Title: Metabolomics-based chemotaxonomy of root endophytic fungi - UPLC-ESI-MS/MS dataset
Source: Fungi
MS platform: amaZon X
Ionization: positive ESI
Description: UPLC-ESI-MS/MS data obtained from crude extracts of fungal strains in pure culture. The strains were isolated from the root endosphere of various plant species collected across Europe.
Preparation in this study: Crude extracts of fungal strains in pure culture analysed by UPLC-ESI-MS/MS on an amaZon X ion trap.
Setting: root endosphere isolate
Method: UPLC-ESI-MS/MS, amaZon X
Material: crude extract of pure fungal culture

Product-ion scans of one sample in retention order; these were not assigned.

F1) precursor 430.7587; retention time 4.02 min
[128.0846:11] / [156.1309:10] / [157.1430:9] / [169.1490:11] / [184.1771:36] / [209.0481:11] / [212.0866:9] / [216.0963:69] / [251.1734:19] / [331.9329:12] / [349.7732:9] / [384.0603:13] / [390.0109:10] / [394.3222:30] / [398.2076:17] / [399.2726:16] / [401.8403:9] / [402.9547:10] / [405.0793:10] / [407.3856:11] / [411.1558:17] / [412.2838:92] / [413.3222:33] / [414.1000:15] / [415.1727:100] / [415.3056:17] / [422.4596:10] / [429.2538:21]

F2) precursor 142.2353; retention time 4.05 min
[124.0212:57] / [125.1047:86] / [125.9295:100]

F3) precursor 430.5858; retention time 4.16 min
[126.0563:16] / [126.9033:28] / [181.1209:23] / [183.9922:18] / [195.0362:29] / [197.9765:17] / [209.1478:18] / [215.1216:17] / [216.0559:64] / [234.0303:20] / [236.0651:20] / [267.0606:22] / [305.1155:19] / [311.1567:19] / [331.9750:24] / [334.1383:37] / [338.1143:19] / [368.0250:25] / [394.4395:19] / [398.2826:30] / [399.1790:15] / [400.2395:33] / [401.1570:16] / [404.1093:16] / [412.2414:100] / [413.2308:24] / [414.1363:26] / [415.1436:73]

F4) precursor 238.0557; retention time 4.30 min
[118.0965:15] / [120.1057:4] / [133.1705:6] / [150.0219:5] / [161.0530:4] / [172.9904:6] / [179.0534:5] / [181.9593:4] / [189.1437:10] / [190.1311:5] / [190.9760:8] / [192.0193:9] / [196.0844:4] / [206.0638:100] / [207.0929:26] / [213.9500:5] / [218.0685:9] / [219.0776:21] / [221.1978:22] / [235.9280:6]

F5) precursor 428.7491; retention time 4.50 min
[177.1597:11] / [195.0485:11] / [239.0647:11] / [270.0998:14] / [274.9599:10] / [300.0165:14] / [310.1551:25] / [331.0074:10] / [338.3404:10] / [353.9565:11] / [383.9629:14] / [385.3714:10] / [389.4605:10] / [403.8473:10] / [404.3481:14] / [404.7870:23] / [405.1990:16] / [405.3716:12] / [405.9656:20] / [409.0748:15] / [409.9249:16] / [410.2667:51] / [411.0928:32] / [411.2907:17] / [412.1655:27] / [413.2337:100] / [414.2651:30] / [415.3282:11]

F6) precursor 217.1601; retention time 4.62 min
[142.0686:11] / [156.0466:35] / [166.0219:8] / [184.0922:100] / [185.0741:14] / [198.0697:54] / [199.0905:6]

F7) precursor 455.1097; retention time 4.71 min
[238.1138:52] / [239.0041:100] / [240.0071:15]

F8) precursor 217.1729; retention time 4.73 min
[142.0997:5] / [156.1076:35] / [166.1060:9] / [184.0805:100] / [185.0860:6] / [198.0502:44] / [199.0842:5]

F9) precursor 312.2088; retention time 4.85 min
[103.0841:33] / [109.0842:17] / [122.9600:16] / [133.1467:16] / [145.0195:100] / [177.0462:40] / [187.8655:15] / [217.8969:18] / [227.9505:25] / [251.0147:51] / [251.9218:68] / [253.0371:30] / [254.1360:59] / [254.8343:19] / [258.2095:31] / [266.1157:28] / [267.0846:22] / [268.1674:31] / [270.0095:21] / [271.0842:22] / [275.2406:25] / [280.9280:17] / [284.7418:19] / [285.0638:37] / [286.2133:21] / [294.0848:18] / [295.1063:66] / [310.2108:29]

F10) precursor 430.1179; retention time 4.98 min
[216.0736:9] / [250.0976:6] / [300.2296:5] / [309.0392:4] / [310.1344:7] / [349.1245:5] / [358.1753:4] / [369.9374:6] / [370.9768:10] / [372.0396:4] / [380.9608:8] / [384.3164:5] / [386.2768:15] / [394.2696:4] / [395.2548:5] / [398.3592:10] / [410.1663:15] / [410.3474:7] / [410.9625:9] / [411.1982:11] / [412.1674:19] / [413.1354:17] / [414.2928:10] / [428.2641:100]

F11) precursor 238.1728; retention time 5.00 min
[102.0526:4] / [110.0977:6] / [118.0480:12] / [127.1199:8] / [161.0524:5] / [162.1043:5] / [191.9343:7] / [195.0427:11] / [200.8646:6] / [201.0859:8] / [206.0611:100] / [207.0601:7] / [213.9494:9] / [218.0958:10] / [219.1407:31] / [220.0318:5] / [220.8615:4]

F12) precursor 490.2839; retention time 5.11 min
[444.0003:39] / [445.0126:13] / [453.9866:13] / [454.9711:5] / [470.0466:6] / [471.0025:54] / [471.9642:100] / [472.9712:77] / [473.9750:17]

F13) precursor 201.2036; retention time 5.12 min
[117.0523:10] / [157.1125:77] / [158.9208:19] / [159.1514:13] / [159.9284:40] / [166.8757:11] / [170.1163:15] / [172.9964:100] / [173.2118:18] / [173.9588:16] / [183.0517:9] / [183.8384:42]

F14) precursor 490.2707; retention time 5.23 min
[279.0735:4] / [437.2509:7] / [443.9855:37] / [445.0147:14] / [446.0448:5] / [453.0041:5] / [453.9924:23] / [454.9532:9] / [455.1609:4] / [471.0221:59] / [471.2965:9] / [471.9576:100] / [472.3065:5] / [472.9633:74] / [473.2450:6] / [473.9812:15] / [480.7812:7]

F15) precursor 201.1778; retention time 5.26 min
[109.1445:6] / [133.0755:33] / [138.9277:8] / [145.1322:26] / [154.1158:7] / [156.0245:39] / [157.0553:100] / [158.9402:89] / [159.1920:18] / [161.0192:5] / [167.0631:27] / [171.1840:33] / [172.0514:5] / [172.9691:9] / [177.8028:17] / [180.0543:14] / [181.1450:5] / [182.8958:8] / [183.0858:31]

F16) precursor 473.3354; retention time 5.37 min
[209.1741:14] / [249.1232:7] / [251.1319:50] / [252.1348:10] / [259.1409:8] / [260.1516:6] / [269.1206:7] / [356.2977:61] / [357.2623:24] / [399.2908:23] / [400.2789:64] / [401.2878:100] / [402.2614:26] / [412.2380:13] / [413.2793:8] / [419.1613:8] / [423.1039:7] / [428.2704:33] / [429.2714:9] / [430.2945:10] / [437.2045:15] / [438.1718:10] / [453.2034:25] / [454.2370:16] / [455.1933:45] / [456.2598:19] / [457.2568:10] / [471.2875:14]

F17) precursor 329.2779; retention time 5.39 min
[117.0629:11] / [122.0404:17] / [153.0529:16] / [157.0529:11] / [193.1158:16] / [200.9671:9] / [239.1458:17] / [245.0306:84] / [246.1758:13] / [255.9908:12] / [283.9299:16] / [284.1281:23] / [289.1466:9] / [291.2141:12] / [293.1776:11] / [294.0234:20] / [295.0746:10] / [299.0845:9] / [310.0769:36] / [311.0529:100] / [312.1136:84] / [313.0274:27]

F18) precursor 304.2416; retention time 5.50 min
[246.0347:6] / [258.0428:6] / [268.0368:6] / [274.0598:30] / [275.0688:8] / [286.0420:100] / [287.0576:17]

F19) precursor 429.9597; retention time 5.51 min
[178.1168:5] / [297.0031:6] / [340.2479:6] / [343.9867:5] / [355.1517:4] / [356.2397:21] / [357.2770:5] / [384.0403:6] / [384.2558:4] / [392.1899:5] / [394.2346:6] / [398.2584:16] / [399.0896:9] / [399.3556:5] / [400.4575:4] / [410.2482:15] / [410.9358:6] / [411.1901:11] / [412.2545:42] / [413.0482:15] / [428.2738:100]

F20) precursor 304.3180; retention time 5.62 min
[232.0749:5] / [234.9560:8] / [241.0560:5] / [246.0791:5] / [246.9781:7] / [257.0331:24] / [258.1346:7] / [259.0346:7] / [268.0935:8] / [269.0777:18] / [274.0580:28] / [275.0240:39] / [286.0906:100] / [287.0490:96]

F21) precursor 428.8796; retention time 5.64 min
[150.1353:4] / [204.1794:5] / [206.1954:10] / [328.2549:6] / [340.3123:22] / [342.2704:31] / [343.2702:8] / [356.2984:64] / [357.2973:62] / [358.2681:100] / [359.2930:16] / [410.2688:9] / [412.2539:9] / [424.2159:6]

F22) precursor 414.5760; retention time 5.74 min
[126.1262:26] / [131.0734:15] / [133.0812:13] / [142.1535:10] / [143.0839:22] / [144.0938:10] / [155.1229:10] / [157.0847:59] / [159.1846:20] / [169.0411:15] / [171.1260:26] / [173.0826:20] / [175.1265:15] / [183.0832:29] / [189.1781:9] / [197.0852:51] / [209.2362:19] / [211.1438:24] / [225.1863:35] / [251.1355:34] / [252.1326:10] / [253.1921:48] / [269.1534:21] / [344.1781:10] / [382.3004:100] / [383.3294:23] / [396.2827:90] / [397.2693:22]

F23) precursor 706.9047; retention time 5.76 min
[381.2171:5] / [398.3695:76] / [399.2938:25] / [400.3504:7] / [560.3627:99] / [561.3417:100] / [562.3782:33] / [563.2851:6] / [598.0530:4] / [690.3344:5]

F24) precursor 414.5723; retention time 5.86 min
[197.1329:4] / [211.1146:6] / [394.2759:6] / [395.3632:11] / [396.3009:9] / [398.2588:5] / [412.3318:100]

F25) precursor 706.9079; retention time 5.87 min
[297.0784:8] / [309.2408:6] / [311.0669:9] / [361.1782:7] / [369.2723:6] / [380.2375:10] / [398.3439:81] / [399.1993:7] / [399.4418:11] / [399.9907:12] / [401.1155:8] / [455.1196:15] / [560.3322:100] / [561.3785:91] / [562.3546:57] / [575.8972:7] / [597.5225:7] / [607.0176:6] / [622.9774:7] / [658.8565:6] / [664.0255:6] / [671.9865:6] / [687.0593:17] / [688.3014:11] / [688.8457:6] / [690.1540:11] / [698.4288:6] / [704.9912:10]

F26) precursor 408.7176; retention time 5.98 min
[150.1143:10] / [166.1445:9] / [188.1793:7] / [202.1415:6] / [204.1802:39] / [218.2073:17] / [232.2101:6] / [249.1431:6] / [267.0903:6] / [282.2401:8] / [319.2221:8] / [320.2579:6] / [344.2202:6] / [348.2861:6] / [362.2356:13] / [374.2173:5] / [376.2616:22] / [377.2365:13] / [378.2690:15] / [380.2348:10] / [382.3819:7] / [389.1513:8] / [390.2557:62] / [391.2538:19] / [392.2417:100] / [393.2429:12] / [394.2273:6] / [406.2407:16]

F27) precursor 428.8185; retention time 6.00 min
[176.1314:7] / [260.1770:9] / [261.0957:7] / [267.1051:13] / [269.0882:8] / [283.1474:8] / [284.1201:9] / [293.1636:8] / [313.1537:8] / [339.0933:8] / [354.2612:8] / [355.2800:10] / [356.2604:7] / [357.2233:10] / [358.2535:14] / [367.1070:12] / [375.2474:6] / [381.1122:7] / [391.1499:12] / [393.2194:18] / [396.9708:21] / [398.0564:7] / [399.0598:10] / [409.1479:60] / [410.2735:100] / [411.1938:74] / [412.2963:94] / [427.2381:28]

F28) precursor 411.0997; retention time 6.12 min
[143.1662:8] / [155.1587:8] / [173.1226:16] / [181.1356:9] / [192.0702:11] / [206.2061:21] / [207.0137:11] / [219.0849:9] / [223.1354:11] / [225.2275:10] / [234.1748:16] / [260.2582:10] / [267.1080:33] / [268.2437:8] / [283.1083:10] / [378.1301:8] / [380.4062:10] / [381.2386:9] / [382.3038:12] / [383.2391:8] / [384.2026:8] / [392.2566:34] / [393.2156:17] / [394.2896:11] / [395.2681:37] / [396.2564:30] / [397.2867:100] / [398.2424:12]

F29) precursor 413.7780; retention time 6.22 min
[119.1459:18] / [147.0724:52] / [158.0519:35] / [166.1690:17] / [173.0753:51] / [176.0212:15] / [187.0715:16] / [193.1047:92] / [194.0402:16] / [201.0773:32] / [204.1116:51] / [211.1298:38] / [223.1564:17] / [225.1693:15] / [238.1399:17] / [251.1641:39] / [267.0829:27] / [269.1348:18] / [368.1801:38] / [371.0034:81] / [371.8857:16] / [381.1436:34] / [385.2652:16] / [394.1283:35] / [394.9991:61] / [396.3060:66] / [397.3449:100] / [398.3381:18]

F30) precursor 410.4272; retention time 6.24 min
[131.0776:13] / [190.0509:22] / [201.1353:16] / [235.2112:14] / [251.1125:37] / [252.1192:13] / [253.1968:29] / [267.1130:28] / [283.1684:30] / [289.0996:13] / [303.1487:23] / [321.0903:13] / [333.1613:30] / [335.1048:17] / [356.0038:16] / [367.0319:12] / [370.8994:18] / [390.1429:19] / [391.1138:100] / [391.2202:14] / [392.2106:48] / [393.1526:25] / [393.3499:15] / [394.1912:16] / [395.0737:13] / [395.3421:13] / [396.3462:14] / [397.2423:19]

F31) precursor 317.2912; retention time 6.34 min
[218.0277:26] / [232.9976:100] / [236.0615:6] / [241.1836:6] / [243.0750:5] / [250.0435:17] / [257.1566:7] / [281.1176:4] / [286.0605:62] / [287.0673:8] / [298.0543:5] / [299.1277:28] / [300.1060:10] / [301.0990:4]

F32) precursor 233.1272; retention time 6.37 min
[127.9959:19] / [135.9561:7] / [159.0216:15] / [161.0831:32] / [163.0862:11] / [170.1208:20] / [171.0928:100] / [172.1270:23] / [175.1644:17] / [176.9666:18] / [177.1848:9] / [185.1385:14] / [186.1788:19] / [187.1381:84] / [188.1176:11] / [189.0528:9] / [189.9915:10] / [203.0914:10] / [205.1311:26] / [213.0621:45] / [215.1721:28]

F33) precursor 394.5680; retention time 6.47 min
[121.0215:22] / [126.1429:35] / [128.0630:17] / [143.0006:15] / [147.1241:32] / [155.1073:34] / [172.1779:13] / [173.0784:35] / [184.9387:14] / [193.1742:11] / [197.0872:16] / [204.1426:12] / [206.0825:14] / [207.0717:16] / [209.0770:41] / [239.1193:12] / [249.9912:13] / [266.7407:24] / [267.1833:100] / [268.1780:18] / [332.0086:12] / [337.0848:14] / [364.1442:15] / [366.2324:29] / [375.2122:29] / [378.0370:18] / [378.2566:24] / [379.2396:71]

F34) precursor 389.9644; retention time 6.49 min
[345.0678:10] / [355.0524:8] / [372.0766:100] / [373.0738:26]

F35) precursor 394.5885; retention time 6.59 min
[145.1090:9] / [149.0985:9] / [161.1442:8] / [171.0813:9] / [173.0838:16] / [204.1340:11] / [207.1741:10] / [212.9802:26] / [225.1768:8] / [237.0323:31] / [255.1136:15] / [267.1555:45] / [268.1187:8] / [269.1300:10] / [295.1250:14] / [329.0562:11] / [350.0613:14] / [361.0901:100] / [362.0927:48] / [363.0236:13] / [366.2272:9] / [375.1031:87] / [376.2028:26] / [377.1778:25] / [378.0597:23] / [379.2826:24] / [380.3183:10] / [381.3717:22]

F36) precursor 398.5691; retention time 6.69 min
[126.1639:7] / [133.1498:8] / [141.0026:5] / [143.1035:5] / [157.1226:11] / [158.1041:16] / [159.1408:12] / [171.0892:4] / [175.1042:4] / [182.9793:6] / [185.0486:7] / [187.0628:7] / [197.1340:12] / [199.0845:5] / [204.0932:100] / [205.1244:10] / [209.1545:5] / [211.2077:7] / [240.2407:5] / [253.1601:19] / [254.1469:8] / [327.3070:15] / [376.9813:5] / [379.1035:5] / [380.2614:5] / [382.2932:10] / [383.2447:12]

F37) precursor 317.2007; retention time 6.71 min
[245.0462:8] / [257.0367:32] / [259.0356:4] / [271.0819:8] / [281.0586:7] / [285.0724:4] / [299.0483:100] / [300.0427:14]

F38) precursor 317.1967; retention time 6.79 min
[257.0349:34] / [257.9928:5] / [259.0570:4] / [271.0577:8] / [281.0353:8] / [285.0545:8] / [299.0438:100] / [300.0388:14]

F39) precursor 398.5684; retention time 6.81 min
[158.1178:9] / [204.0513:21] / [379.0201:100] / [379.9630:14] / [381.0477:16]

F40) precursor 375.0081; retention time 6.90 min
[289.0217:20] / [311.0612:11] / [315.0595:6] / [337.0238:5] / [343.0764:5] / [355.0552:22] / [356.0710:6] / [357.0604:100] / [358.0369:14]

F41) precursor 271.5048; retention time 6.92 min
[149.1151:33] / [157.9909:35] / [171.0212:23] / [186.1784:27] / [197.0839:8] / [197.9583:18] / [210.1782:21] / [215.1781:38] / [220.0526:25] / [235.1161:10] / [242.9900:14] / [251.9263:8] / [252.2728:16] / [252.8957:10] / [253.2037:100] / [254.0840:28] / [255.2105:53] / [256.1729:7]

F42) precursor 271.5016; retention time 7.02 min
[109.1292:23] / [143.9906:27] / [158.1157:13] / [209.1155:11] / [211.1781:15] / [217.1315:14] / [226.2406:10] / [227.0287:40] / [231.1120:16] / [243.0187:29] / [245.0059:100] / [252.8520:46] / [254.9078:31]

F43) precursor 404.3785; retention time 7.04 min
[322.9417:8] / [353.0413:60] / [354.0264:13] / [357.0618:5] / [371.0125:33] / [372.0182:9] / [373.0294:100] / [374.0164:17] / [385.0383:10] / [386.9963:10]

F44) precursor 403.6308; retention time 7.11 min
[323.0255:6] / [343.0552:9] / [353.0017:14] / [369.8711:7] / [371.0299:100] / [372.0456:25] / [373.0434:42] / [384.1866:5] / [385.0910:10] / [386.0372:6] / [387.0253:7]

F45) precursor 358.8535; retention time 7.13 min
[243.0391:11] / [244.0000:7] / [259.0231:7] / [273.0419:11] / [275.0114:13] / [275.9301:7] / [288.9637:46] / [290.9080:5] / [299.0577:87] / [300.0838:100] / [301.0237:26] / [309.0297:5] / [311.0853:5] / [313.1400:6] / [315.1115:45] / [316.1048:10] / [321.1571:7] / [326.0431:12] / [327.0717:39] / [328.0381:5] / [329.0721:43] / [330.0307:9] / [339.0510:23] / [339.1920:5] / [340.0509:8] / [341.0274:29] / [342.0358:5] / [343.0002:9]

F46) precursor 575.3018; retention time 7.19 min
[542.9585:100] / [543.9359:37] / [544.9296:13]

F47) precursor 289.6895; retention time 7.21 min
[153.0836:5] / [187.0709:9] / [216.9593:5] / [222.0217:5] / [224.9720:5] / [226.0841:6] / [228.1699:16] / [229.1846:10] / [231.1289:8] / [231.9984:28] / [233.0220:37] / [234.9872:20] / [243.0637:50] / [243.9420:5] / [245.0464:7] / [245.9837:5] / [247.0630:35] / [249.0566:15] / [253.2885:5] / [255.8359:5] / [256.0725:6] / [259.1553:15] / [260.8472:8] / [261.2751:15] / [261.8975:5] / [271.0163:100] / [271.9728:33] / [273.1049:97]

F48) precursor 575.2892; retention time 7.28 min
[542.9659:100] / [543.9366:34] / [544.9369:14]

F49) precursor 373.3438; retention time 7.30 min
[288.9753:5] / [313.0659:23] / [314.0967:5] / [327.0814:28] / [328.0747:13] / [337.0642:5] / [340.0547:9] / [343.0784:8] / [355.0755:100] / [356.0811:21] / [357.0752:5]

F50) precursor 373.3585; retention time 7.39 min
[269.0583:6] / [289.0198:72] / [290.0120:14] / [311.0608:23] / [312.0475:5] / [313.0779:18] / [315.0432:5] / [325.0104:7] / [327.0872:22] / [328.1443:9] / [337.0152:9] / [338.0322:4] / [340.0955:5] / [343.0388:29] / [344.0681:17] / [355.0438:100] / [356.0591:20] / [357.0499:8]

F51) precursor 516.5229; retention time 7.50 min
[174.1101:37] / [175.1058:100] / [176.1047:25] / [177.1165:5] / [448.1280:41] / [449.1473:11] / [450.1793:4] / [498.1247:21] / [499.1180:13]
